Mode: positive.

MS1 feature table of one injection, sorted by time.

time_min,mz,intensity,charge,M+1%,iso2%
17.33,706.648,4.8e1,-,-,-
17.33,577.499,4.6e1,-,-,-
17.33,362.907,3.7e1,-,-,-
17.33,703.650,2.9e1,-,-,-
17.33,504.419,2.3e1,-,-,-
17.33,217.105,1.6e1,-,-,-
17.34,338.324,7.8e1,-,-,-
17.34,540.512,6.1e1,-,-,-
17.34,674.611,5.6e1,-,-,-
17.34,665.623,4.4e1,-,-,-
17.34,520.451,4.1e1,-,-,-
17.34,506.432,3.0e1,-,-,-
17.34,648.595,8.9e1,-,-,-
17.34,604.537,8.7e1,1,61,-
17.34,630.543,7.5e1,-,-,-
17.34,524.480,5.4e1,-,-,-
17.34,633.574,4.5e1,-,-,-
17.34,601.499,3.8e1,-,-,-
17.34,583.543,3.3e1,-,-,-
17.34,714.649,2.7e1,-,-,-
17.34,519.434,2.0e1,-,-,-
17.34,186.150,1.8e1,-,-,-
17.35,568.537,7.3e1,-,-,-
17.35,644.560,6.8e1,-,-,-
17.35,959.503,6.0e1,-,-,-
17.35,554.516,5.5e1,-,-,-
17.35,500.492,1.8e1,-,-,-
17.35,741.823,1.7e1,-,-,-
17.36,580.533,8.8e1,-,-,-
17.36,265.955,7.9e1,-,-,-
17.36,621.583,4.7e1,-,-,-
17.36,589.504,4.7e1,-,-,-
17.36,587.482,3.6e1,-,-,-
17.36,598.582,3.6e1,-,-,-
17.36,933.457,2.2e1,-,-,-
17.36,537.887,2.0e1,-,-,-
17.36,742.647,2.0e1,-,-,-
17.37,624.592,7.6e1,-,-,-
17.37,602.523,5.8e1,-,-,-
17.37,430.891,5.7e1,-,-,-
17.37,609.556,4.6e1,-,-,-
17.37,589.492,3.9e1,-,-,-
17.37,401.915,2.8e1,-,-,-
17.37,555.530,2.6e1,-,-,-
17.37,484.459,1.8e1,-,-,-
17.37,647.451,1.7e1,-,-,-
17.37,478.409,1.6e1,-,-,-
17.38,676.628,6.5e1,1,58,-
17.38,642.551,5.2e1,-,-,-
17.38,628.523,4.8e1,-,-,-
17.38,524.490,4.7e1,-,-,-
17.38,663.597,3.9e1,-,-,-
17.38,547.457,3.0e1,-,-,-
17.39,610.575,8.6e1,-,-,-
17.39,582.550,7.2e1,-,-,-
17.39,664.618,6.9e1,-,-,-
17.39,548.480,5.6e1,-,-,-
17.39,730.654,3.0e1,-,-,-
17.39,629.516,3.0e1,-,-,-
17.39,553.510,3.7e1,-,-,-
17.39,508.444,3.3e1,-,-,-
17.39,304.966,3.3e1,-,-,-
17.39,512.490,2.9e1,-,-,-
17.40,550.494,7.3e1,-,-,-
17.40,646.576,7.3e1,-,-,-
17.40,652.607,6.8e1,-,-,-
17.40,690.626,6.3e1,-,-,-
17.40,536.490,5.9e1,-,-,-
17.41,660.594,6.8e1,-,-,-
17.41,688.618,5.6e1,-,-,-
17.41,644.552,5.5e1,-,-,-
17.41,567.525,4.9e1,-,-,-
17.41,617.530,3.7e1,-,-,-
17.41,229.134,3.1e1,-,-,-
17.42,634.581,8.1e1,-,-,-
17.42,658.569,6.3e1,1,52,-
17.42,581.540,4.6e1,-,-,-
17.42,443.297,3.7e1,-,-,-
17.42,326.330,2.6e1,-,-,-
17.42,726.634,2.4e1,-,-,-
17.43,546.461,4.3e1,-,-,-
17.43,586.494,4.2e1,-,-,-
17.43,611.587,4.1e1,-,-,-
17.43,102.098,2.2e1,-,-,-
17.43,669.582,2.1e1,-,-,-
17.43,740.629,2.0e1,-,-,-
17.43,103.961,1.6e1,-,-,-
17.44,273.161,5.4e1,-,-,-
17.44,1221.635,5.0e1,-,-,-
17.44,933.416,4.8e1,-,-,-
17.44,600.511,4.1e1,-,-,-
17.44,583.537,3.5e1,-,-,-
17.44,846.528,2.4e1,-,-,-
17.44,863.522,2.1e1,-,-,-
17.44,655.541,1.7e1,-,-,-
17.45,766.447,8.0e1,-,-,-
17.45,538.499,6.2e1,-,-,-
17.45,905.437,5.8e1,-,-,-
17.45,1222.658,4.5e1,-,-,-
17.45,702.633,4.3e1,-,-,-
